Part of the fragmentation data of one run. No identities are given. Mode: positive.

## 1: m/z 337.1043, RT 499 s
337.100: 1000 / 298.323: 139 / 169.127: 137 / 161.115: 133 / 176.064: 108 / 151.094: 101 / 241.215: 87 / 335.157: 65 / 335.184: 53

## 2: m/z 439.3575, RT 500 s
439.362: 1000 / 437.331: 132 / 233.192: 114 / 301.212: 100 / 285.246: 93 / 123.108: 92 / 258.195: 89 / 203.187: 87 / 215.180: 86 / 238.233: 85 / 95.083: 77 / 111.114: 77 / 437.371: 77 / 256.184: 76 / 109.099: 74 / 217.194: 70 / 181.116: 68 / 377.186: 67 / 175.134: 66 / 268.201: 63 / 215.108: 62 / 397.356: 62 / 149.137: 60 / 163.108: 60 / 203.136: 60 / 209.155: 60 / 365.269: 60 / 329.243: 58

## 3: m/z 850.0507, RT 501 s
807.999: 1000 / 850.039: 399 / 675.978: 167 / 809.004: 163 / 337.238: 95 / 299.932: 79 / 809.989: 73 / 135.082: 72 / 848.550: 72 / 451.957: 70 / 789.985: 70 / 223.098: 69 / 295.941: 68 / 281.142: 63 / 223.170: 61 / 337.179: 61 / 216.948: 61 / 530.399: 61 / 309.257: 60 / 440.010: 59 / 227.932: 58 / 236.961: 58 / 565.953: 57 / 847.629: 57 / 349.266: 56 / 246.927: 54 / 298.904: 54 / 435.354: 54

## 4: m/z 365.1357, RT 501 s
365.139: 1000 / 257.222: 145 / 91.061: 134 / 223.098: 105 / 197.155: 103 / 363.299: 103 / 149.025: 94 / 321.281: 92 / 335.300: 88 / 181.155: 61 / 330.173: 29

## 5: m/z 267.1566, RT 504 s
267.154: 1000 / 250.146: 165 / 255.779: 142 / 219.214: 135 / 265.178: 126 / 127.072: 123 / 171.081: 95 / 249.153: 95 / 196.119: 81 / 255.174: 53

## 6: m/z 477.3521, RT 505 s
477.358: 1000 / 475.338: 66 / 126.058: 59 / 95.088: 49 / 475.404: 44 / 284.275: 40 / 325.305: 40 / 457.362: 37 / 307.108: 36 / 327.860: 34 / 219.087: 32 / 457.300: 31 / 241.199: 31 / 357.274: 31 / 175.118: 29 / 264.182: 29 / 181.082: 28 / 400.337: 28 / 149.976: 27 / 213.108: 27 / 247.105: 26 / 283.031: 25 / 191.126: 24 / 435.365: 24 / 362.254: 23 / 171.009: 21 / 307.269: 21 / 404.222: 19

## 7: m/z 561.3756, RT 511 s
561.370: 1000 / 559.394: 332 / 307.185: 258 / 559.514: 186 / 201.162: 108 / 541.427: 108 / 558.434: 108 / 317.169: 102 / 558.377: 97 / 87.046: 82 / 281.246: 82 / 155.089: 81 / 317.218: 72 / 177.085: 71 / 326.274: 71 / 279.161: 68 / 207.102: 65 / 175.137: 61 / 235.129: 61 / 515.308: 61 / 417.258: 60 / 173.094: 59 / 309.220: 59 / 183.100: 56 / 117.084: 55 / 251.122: 55 / 545.448: 54 / 179.064: 53

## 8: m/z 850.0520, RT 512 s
808.001: 1000 / 850.041: 418 / 675.981: 161 / 808.996: 152 / 543.964: 120 / 190.961: 96 / 805.517: 96 / 533.386: 90 / 847.538: 87 / 107.091: 86 / 299.931: 82 / 280.200: 71 / 457.289: 69 / 619.464: 68 / 591.420: 66 / 237.229: 65 / 452.340: 65 / 211.096: 63 / 368.242: 63 / 573.993: 63 / 495.346: 62 / 809.059: 62 / 190.166: 61 / 794.568: 61 / 847.621: 60 / 349.193: 59 / 508.400: 59 / 161.029: 58

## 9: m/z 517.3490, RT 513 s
517.349: 1000 / 261.148: 375 / 515.361: 255 / 235.136: 88 / 149.068: 57 / 139.113: 51 / 149.132: 39 / 233.117: 38 / 179.074: 37 / 263.165: 35 / 209.153: 34 / 255.236: 33 / 240.130: 33 / 234.106: 32 / 283.224: 31 / 389.208: 30 / 514.483: 30 / 515.253: 30 / 459.297: 28 / 264.147: 27 / 514.407: 25 / 515.519: 25 / 296.263: 23 / 401.353: 21 / 457.356: 21 / 515.298: 21 / 263.200: 18 / 481.400: 17

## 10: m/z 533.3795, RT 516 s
533.378: 1000 / 531.360: 150 / 280.265: 130 / 296.258: 92 / 298.273: 81 / 531.409: 69 / 515.419: 67 / 516.472: 62 / 278.242: 58 / 259.173: 53 / 282.273: 46 / 113.099: 45 / 413.377: 44 / 285.212: 43 / 265.097: 42 / 295.260: 42 / 216.157: 41 / 283.175: 41 / 111.082: 40 / 81.069: 37 / 173.152: 37 / 317.201: 37 / 123.111: 35 / 209.148: 35 / 117.088: 31 / 194.160: 31 / 260.166: 31 / 518.486: 31

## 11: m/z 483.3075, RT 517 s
483.306: 1000 / 481.384: 40 / 281.242: 38 / 87.039: 38 / 226.182: 37 / 263.236: 31 / 197.149: 31 / 481.201: 29 / 237.185: 29 / 97.067: 29 / 169.083: 25 / 233.173: 25 / 173.120: 25 / 170.095: 24 / 164.143: 24 / 447.410: 22 / 315.137: 22 / 136.116: 21 / 467.366: 20 / 199.133: 20 / 219.101: 20 / 309.157: 20 / 444.365: 20 / 109.104: 20 / 353.284: 19 / 303.297: 18 / 279.086: 18 / 379.351: 17

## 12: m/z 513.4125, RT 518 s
513.419: 1000 / 511.404: 91 / 97.100: 73 / 142.938: 71 / 310.265: 60 / 153.085: 50 / 467.348: 47 / 510.411: 47 / 399.282: 46 / 261.179: 45 / 494.367: 44 / 177.060: 43 / 240.173: 41 / 495.410: 36 / 287.135: 35 / 173.100: 32 / 411.333: 32 / 494.394: 30 / 181.082: 30 / 452.336: 30 / 241.183: 28 / 451.371: 25 / 209.101: 24 / 467.383: 24 / 511.327: 20 / 253.136: 17 / 149.092: 17 / 427.413: 14

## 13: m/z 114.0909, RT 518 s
114.090: 1000 / 96.082: 244

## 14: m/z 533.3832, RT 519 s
533.384: 1000 / 531.368: 215 / 296.259: 182 / 280.259: 162 / 123.119: 116 / 294.285: 107 / 282.294: 105 / 517.479: 105 / 262.252: 100 / 121.103: 94 / 344.265: 94 / 423.312: 94 / 321.241: 92 / 293.211: 88 / 531.299: 87 / 163.145: 80 / 297.262: 79 / 290.223: 78 / 195.126: 75 / 223.208: 75 / 220.102: 74 / 101.074: 72 / 161.093: 72 / 419.349: 72 / 149.099: 71 / 299.289: 71 / 131.110: 70 / 281.292: 69

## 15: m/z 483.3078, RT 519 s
483.313: 1000 / 117.088: 141 / 111.085: 120 / 363.336: 120 / 281.247: 115 / 130.059: 113 / 261.187: 110 / 133.100: 104 / 291.098: 95 / 466.411: 93 / 233.181: 92 / 481.378: 89 / 173.153: 84 / 253.178: 84 / 463.345: 84 / 85.064: 76 / 282.256: 76 / 351.335: 75 / 197.122: 68 / 407.379: 67 / 405.235: 64 / 172.102: 62 / 244.165: 62 / 480.376: 59 / 169.123: 57 / 375.902: 57 / 423.332: 57 / 404.353: 56

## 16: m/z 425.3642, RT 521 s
425.370: 1000 / 407.368: 415 / 423.367: 362 / 165.121: 318 / 226.214: 245 / 369.323: 245 / 149.131: 209 / 408.380: 197 / 125.091: 194 / 397.377: 194 / 189.156: 187 / 244.226: 180 / 162.978: 175 / 259.171: 167 / 237.060: 165 / 173.134: 163 / 255.174: 163 / 267.172: 163 / 190.136: 158 / 367.236: 158 / 95.051: 155 / 159.112: 155 / 111.077: 151 / 195.174: 151 / 215.126: 143 / 188.151: 136 / 285.247: 136 / 287.231: 136

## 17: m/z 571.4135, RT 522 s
173.154: 1000 / 115.111: 493 / 117.091: 456 / 231.197: 252 / 175.131: 237 / 185.134: 199 / 233.171: 171 / 429.282: 133 / 81.030: 131 / 291.217: 122 / 174.159: 114 / 289.241: 109 / 191.163: 96 / 249.202: 79 / 371.237: 79 / 543.382: 79 / 349.258: 78 / 115.077: 73 / 101.094: 72 / 243.183: 68 / 387.280: 66 / 234.182: 55 / 255.164: 55 / 486.352: 48 / 347.275: 48 / 487.327: 46 / 149.060: 45 / 427.305: 44

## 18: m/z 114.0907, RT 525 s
114.089: 1000 / 113.069: 134 / 114.118: 59 / 114.246: 27

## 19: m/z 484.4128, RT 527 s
484.415: 1000 / 482.365: 207 / 464.452: 167 / 465.453: 154 / 217.143: 152 / 236.235: 152 / 225.220: 144 / 87.038: 140 / 229.144: 129 / 122.107: 120 / 237.147: 118 / 175.144: 116 / 212.200: 114 / 255.220: 114 / 153.090: 110 / 264.271: 110 / 277.253: 110 / 200.200: 106 / 257.210: 106 / 441.309: 106 / 467.385: 106 / 427.349: 102 / 117.083: 99 / 446.421: 97 / 165.089: 93 / 447.433: 93 / 243.201: 91 / 449.270: 91

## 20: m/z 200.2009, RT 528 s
200.198: 1000 / 85.065: 177 / 123.076: 144 / 165.970: 138 / 153.016: 108 / 88.074: 36

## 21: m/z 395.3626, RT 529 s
393.341: 1000 / 179.188: 391 / 139.110: 386 / 377.268: 386 / 110.072: 373 / 157.119: 373 / 221.235: 373 / 139.081: 331 / 95.086: 309 / 395.362: 296 / 155.070: 292 / 318.207: 279 / 379.329: 258 / 253.138: 249 / 241.200: 227 / 303.132: 219 / 341.207: 215 / 257.091: 202 / 310.245: 189 / 329.319: 185 / 341.259: 163 / 393.413: 155 / 155.105: 146 / 393.265: 146 / 333.143: 137 / 393.187: 137 / 239.157: 86 / 205.122: 52

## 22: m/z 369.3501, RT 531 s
369.355: 1000 / 326.348: 223 / 157.088: 190 / 111.116: 182 / 123.125: 182 / 111.076: 179 / 367.334: 164 / 265.254: 156 / 249.008: 148 / 205.154: 146 / 247.234: 138 / 299.056: 138 / 312.301: 138 / 98.103: 135 / 204.180: 132 / 330.176: 130 / 182.970: 127 / 356.078: 127 / 179.177: 125 / 322.318: 125 / 367.154: 125 / 133.100: 120 / 117.074: 114 / 355.076: 109 / 307.180: 96 / 149.118: 88 / 135.067: 86 / 311.306: 86

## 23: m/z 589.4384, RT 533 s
117.090: 1000 / 173.153: 920 / 115.111: 852 / 175.132: 791 / 233.173: 552 / 291.216: 277 / 349.258: 164 / 115.076: 148 / 174.159: 96 / 176.136: 84 / 231.196: 83 / 234.175: 70 / 407.304: 65 / 292.219: 60 / 101.098: 56 / 159.138: 46 / 289.244: 39 / 408.299: 33 / 309.229: 33 / 251.186: 32 / 350.263: 31 / 425.318: 30 / 231.157: 30 / 229.141: 29 / 137.107: 27 / 97.065: 26 / 116.117: 26 / 87.042: 26

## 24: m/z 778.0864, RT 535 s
693.989: 1000 / 778.097: 501 / 736.034: 374 / 694.993: 327 / 175.132: 220 / 561.968: 212 / 233.171: 201 / 195.142: 173 / 357.958: 150 / 227.198: 143 / 775.579: 140 / 203.128: 133 / 145.082: 117 / 244.162: 110 / 205.119: 109 / 122.062: 104 / 297.216: 103 / 246.920: 100 / 245.178: 95 / 350.198: 92 / 486.059: 92 / 773.634: 91 / 269.238: 89 / 113.057: 88 / 234.185: 88 / 95.055: 85 / 429.945: 85 / 99.085: 84

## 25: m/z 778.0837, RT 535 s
693.989: 1000 / 778.080: 358 / 736.029: 239 / 775.584: 182 / 297.935: 159 / 694.991: 144 / 317.940: 131 / 429.950: 119 / 775.495: 113 / 561.961: 109 / 420.001: 106 / 521.957: 91 / 175.132: 87 / 315.940: 87 / 345.219: 82 / 349.266: 82 / 249.151: 81 / 357.937: 81 / 361.244: 79 / 256.964: 76 / 663.461: 75 / 169.085: 74 / 241.145: 74 / 176.141: 73 / 762.614: 73 / 462.983: 72 / 337.127: 71 / 308.955: 69

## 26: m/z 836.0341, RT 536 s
836.037: 1000 / 87.045: 539 / 115.109: 414 / 116.112: 401 / 85.065: 347 / 807.994: 310 / 563.396: 306 / 833.609: 293 / 676.009: 286 / 319.931: 283 / 523.975: 276 / 176.134: 273 / 182.119: 266 / 143.105: 252 / 241.207: 249 / 268.107: 242 / 297.124: 232 / 199.141: 229 / 202.152: 226 / 278.977: 226 / 119.099: 215 / 153.983: 215 / 292.216: 215 / 678.002: 215 / 234.099: 202 / 251.168: 202 / 540.360: 192 / 620.446: 192

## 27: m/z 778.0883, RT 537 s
693.991: 1000 / 736.033: 476 / 778.088: 287 / 695.004: 234 / 87.043: 197 / 561.979: 154 / 195.138: 153 / 173.158: 149 / 317.936: 149 / 221.945: 129 / 187.097: 128 / 449.961: 117 / 216.078: 113 / 426.065: 103 / 775.545: 101 / 507.402: 95 / 761.615: 95 / 234.965: 93 / 171.141: 91 / 233.169: 91 / 211.153: 89 / 311.143: 86 / 207.097: 84 / 234.185: 84 / 206.092: 83 / 231.156: 79 / 429.955: 79 / 451.284: 79

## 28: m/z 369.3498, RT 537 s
369.345: 1000 / 367.346: 467 / 171.117: 360 / 121.103: 346 / 228.202: 332 / 147.114: 304 / 107.084: 271 / 187.148: 271 / 151.145: 266 / 161.130: 266 / 353.273: 266 / 192.181: 229 / 221.153: 224 / 356.070: 224 / 159.116: 220 / 355.092: 220 / 252.966: 215 / 201.162: 201 / 299.275: 201 / 261.258: 196 / 196.224: 192 / 229.195: 187 / 95.081: 178 / 321.309: 178 / 347.073: 173

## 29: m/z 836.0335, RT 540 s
836.034: 1000 / 173.156: 492 / 231.194: 438 / 101.096: 427 / 117.090: 385 / 243.181: 336 / 301.723: 266 / 115.107: 263 / 159.137: 207 / 277.207: 204 / 810.037: 204 / 186.121: 202 / 175.126: 199 / 295.259: 199 / 319.937: 199 / 290.169: 188 / 807.976: 188 / 107.088: 180 / 241.216: 180 / 229.919: 177 / 480.357: 177 / 212.010: 175 / 199.135: 172 / 309.237: 172 / 565.537: 167 / 225.148: 161 / 320.899: 161 / 292.196: 159

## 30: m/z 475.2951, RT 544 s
419.232: 1000 / 363.175: 781 / 251.047: 641 / 307.108: 492 / 297.276: 121 / 364.172: 118 / 149.096: 107 / 420.231: 102 / 214.154: 93 / 238.255: 91 / 412.312: 86 / 177.162: 81 / 253.047: 81 / 473.324: 80 / 244.161: 78 / 460.268: 78 / 250.253: 77 / 455.273: 77 / 164.079: 73 / 372.225: 73 / 171.011: 72 / 473.304: 69 / 265.165: 65 / 331.233: 65 / 351.092: 62 / 417.258: 61 / 308.106: 56 / 442.409: 56

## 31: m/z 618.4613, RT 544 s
117.091: 1000 / 175.132: 941 / 173.153: 855 / 115.112: 778 / 233.175: 500 / 291.216: 219 / 349.258: 146 / 101.095: 138 / 231.195: 138 / 407.298: 137 / 115.075: 132 / 176.137: 84 / 116.115: 80 / 234.183: 71 / 292.215: 60 / 174.158: 54 / 118.094: 52 / 133.082: 43 / 309.226: 42 / 159.136: 37 / 367.258: 36 / 465.347: 36 / 232.198: 34 / 289.194: 32 / 523.377: 30 / 99.079: 29 / 483.343: 29 / 173.119: 28

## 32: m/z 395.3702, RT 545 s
395.374: 1000 / 349.372: 328 / 135.119: 283 / 81.072: 274 / 159.114: 258 / 128.154: 255 / 279.120: 233 / 109.106: 226 / 376.263: 201 / 83.084: 188 / 161.126: 182 / 377.267: 178 / 306.247: 175 / 305.318: 169 / 133.102: 162 / 241.193: 156 / 124.089: 153 / 349.343: 153 / 209.156: 143 / 275.271: 140 / 329.323: 134 / 393.215: 134 / 233.222: 131 / 256.232: 131 / 289.293: 115 / 285.265: 111 / 377.225: 108 / 322.244: 99

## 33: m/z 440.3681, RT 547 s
440.368: 1000 / 367.335: 377 / 368.333: 316 / 255.214: 276 / 237.229: 257 / 111.115: 212 / 231.171: 179 / 256.202: 179 / 425.384: 179 / 161.130: 170 / 115.075: 163 / 283.212: 163 / 187.145: 160 / 138.096: 151 / 127.079: 146 / 149.096: 137 / 123.042: 132 / 98.101: 127 / 297.255: 127 / 357.242: 125 / 363.286: 123 / 315.226: 120 / 423.362: 120 / 438.846: 118 / 217.193: 113 / 329.245: 111 / 198.188: 109 / 160.114: 87

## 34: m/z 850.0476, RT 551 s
808.001: 1000 / 850.052: 272 / 809.008: 123 / 675.977: 92 / 810.012: 62 / 655.968: 50 / 451.955: 40 / 676.985: 38 / 216.952: 35 / 563.978: 35 / 543.966: 34 / 233.170: 29 / 319.932: 29 / 635.981: 28 / 431.939: 26 / 471.970: 25 / 317.949: 25 / 359.943: 22 / 388.999: 22 / 227.936: 20

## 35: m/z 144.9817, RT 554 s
144.981: 1000 / 121.965: 902 / 131.961: 163 / 103.957: 98 / 122.968: 42

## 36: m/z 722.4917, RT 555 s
663.450: 1000 / 607.392: 456 / 495.261: 427 / 664.459: 351 / 439.198: 351 / 551.327: 288 / 383.138: 249 / 496.270: 229 / 440.206: 122 / 327.075: 120 / 608.390: 117 / 552.326: 110 / 101.096: 107 / 159.119: 99 / 157.120: 92 / 385.140: 69 / 384.137: 63 / 251.047: 58 / 104.068: 55 / 87.045: 49 / 665.457: 47 / 175.109: 47 / 660.182: 42 / 253.211: 41 / 329.214: 41 / 553.335: 40 / 117.092: 38 / 397.342: 38

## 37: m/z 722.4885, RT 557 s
439.202: 1000 / 663.451: 967 / 495.263: 757 / 551.325: 735 / 664.453: 587 / 607.386: 482 / 327.076: 356 / 496.263: 354 / 552.345: 285 / 383.144: 232 / 608.437: 119 / 328.078: 117 / 157.125: 116 / 384.137: 116 / 440.201: 104 / 720.531: 101 / 199.168: 100 / 87.042: 97 / 269.243: 94 / 411.343: 93 / 608.373: 90 / 315.291: 87 / 665.436: 84 / 211.153: 83 / 215.164: 83 / 442.227: 83 / 435.322: 81 / 487.323: 81

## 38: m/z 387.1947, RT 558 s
387.197: 1000 / 385.259: 417 / 328.214: 343 / 123.080: 282 / 171.094: 269 / 135.114: 231 / 211.173: 199 / 183.086: 185 / 384.325: 185 / 294.127: 167 / 285.218: 157 / 293.189: 153 / 385.296: 144 / 97.066: 56

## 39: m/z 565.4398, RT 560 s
565.443: 1000 / 310.315: 236 / 282.278: 217 / 173.154: 179 / 308.303: 179 / 343.310: 173 / 421.271: 173 / 195.179: 170 / 309.323: 170 / 279.186: 162 / 447.348: 162 / 115.108: 159 / 262.240: 157 / 277.246: 154 / 279.249: 146 / 175.106: 132 / 269.121: 132 / 300.287: 124 / 350.255: 124 / 175.139: 121 / 231.153: 121 / 299.264: 121 / 353.219: 121 / 419.371: 121 / 507.441: 115 / 563.387: 110 / 282.315: 99 / 281.282: 96

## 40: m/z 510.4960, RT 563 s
492.479: 1000 / 493.477: 635 / 264.269: 445 / 252.275: 330 / 265.270: 294 / 268.268: 274 / 236.237: 234 / 494.484: 196 / 250.259: 192 / 156.179: 187 / 251.258: 160 / 238.256: 151 / 236.206: 149 / 355.192: 147 / 282.282: 138 / 463.499: 131 / 181.123: 129 / 508.553: 125 / 475.480: 111 / 227.216: 109 / 176.137: 107 / 201.148: 107 / 272.269: 105 / 338.357: 105 / 254.251: 98 / 476.467: 98 / 192.071: 94 / 493.408: 94

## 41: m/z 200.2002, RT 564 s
200.200: 1000 / 88.076: 105

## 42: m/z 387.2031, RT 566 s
387.203: 1000 / 385.338: 259 / 385.302: 234 / 283.145: 137 / 333.286: 124 / 97.063: 119 / 369.229: 117 / 341.191: 92 / 123.080: 88 / 367.316: 74 / 327.009: 70 / 309.203: 61 / 385.270: 25

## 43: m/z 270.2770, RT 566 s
270.276: 1000 / 157.118: 151 / 228.115: 138 / 223.204: 105 / 137.131: 99 / 200.079: 44

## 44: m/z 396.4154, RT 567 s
396.421: 1000 / 133.099: 88 / 143.091: 77 / 161.130: 75 / 377.295: 64 / 95.086: 59 / 132.085: 52 / 327.294: 52 / 299.158: 50 / 311.161: 47 / 379.385: 45 / 247.246: 42 / 159.114: 40 / 299.257: 40 / 172.173: 32 / 394.234: 30 / 268.255: 20 / 111.079: 17

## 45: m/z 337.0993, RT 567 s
337.102: 1000 / 165.159: 211 / 125.091: 192 / 179.106: 150 / 153.133: 139 / 319.265: 136 / 209.158: 117 / 335.224: 103 / 251.174: 94

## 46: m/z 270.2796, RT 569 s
160.086: 1000 / 161.134: 950 / 209.118: 887 / 254.207: 823 / 268.264: 659 / 228.934: 532 / 229.778: 165

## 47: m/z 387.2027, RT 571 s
387.197: 1000 / 385.251: 344 / 250.155: 193 / 339.350: 177 / 109.104: 165 / 95.086: 159 / 277.142: 149 / 327.071: 129 / 225.046: 103 / 369.347: 87 / 382.824: 87 / 342.201: 82 / 371.232: 77 / 173.119: 67 / 341.188: 54

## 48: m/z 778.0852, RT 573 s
693.995: 1000 / 778.089: 337 / 694.996: 263 / 736.037: 234 / 253.218: 166 / 429.955: 120 / 736.089: 118 / 561.977: 112 / 357.947: 98 / 281.248: 97 / 775.586: 89 / 737.037: 78 / 309.275: 76 / 317.945: 74 / 435.313: 72 / 309.211: 69 / 191.154: 68 / 178.002: 64 / 206.989: 63 / 251.139: 63 / 430.958: 63 / 151.111: 61 / 269.239: 60 / 315.949: 60 / 117.090: 58 / 297.278: 58 / 248.114: 57 / 248.929: 57

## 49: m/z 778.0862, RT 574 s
693.986: 1000 / 736.029: 360 / 778.079: 338 / 694.990: 186 / 281.249: 172 / 253.215: 169 / 561.966: 137 / 449.956: 134 / 762.633: 110 / 207.144: 105 / 263.239: 99 / 345.261: 98 / 429.948: 98 / 117.089: 93 / 337.940: 92 / 257.056: 90 / 317.935: 90 / 251.177: 84 / 521.972: 79 / 336.219: 77 / 445.240: 77 / 254.971: 75 / 579.422: 75 / 167.102: 74 / 737.025: 71 / 737.508: 69 / 231.157: 68 / 270.086: 68

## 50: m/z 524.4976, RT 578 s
250.252: 1000 / 506.492: 850 / 264.264: 279 / 265.271: 182 / 507.492: 182 / 287.248: 120 / 298.302: 116 / 270.263: 115 / 251.257: 109 / 268.268: 105 / 125.132: 97 / 507.529: 95 / 524.491: 95 / 195.064: 81 / 283.274: 77 / 227.182: 76 / 111.110: 75 / 219.202: 73 / 237.225: 73 / 97.097: 72 / 233.184: 72 / 254.238: 70 / 239.086: 68 / 478.507: 68 / 506.164: 68 / 283.245: 66 / 303.238: 65 / 307.184: 65

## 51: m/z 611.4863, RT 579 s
611.485: 1000 / 281.253: 157 / 307.266: 134 / 165.094: 132 / 326.300: 122 / 111.115: 118 / 311.242: 110 / 254.102: 108 / 261.217: 108 / 255.223: 103 / 207.143: 97 / 214.129: 97 / 111.077: 89 / 559.447: 89 / 231.135: 87 / 608.402: 84 / 366.305: 83 / 181.050: 81 / 223.057: 78 / 343.293: 78 / 115.040: 73 / 207.179: 73 / 564.560: 72 / 573.513: 64 / 609.559: 64 / 609.490: 62 / 137.058: 60 / 337.303: 57

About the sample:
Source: Homo sapiens
Mass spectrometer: maXis
Preparation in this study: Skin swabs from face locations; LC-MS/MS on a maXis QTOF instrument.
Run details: time: day 1, 24 hours after first use; material: facial skin swab; treatment: Colgate facial cleanser
Study: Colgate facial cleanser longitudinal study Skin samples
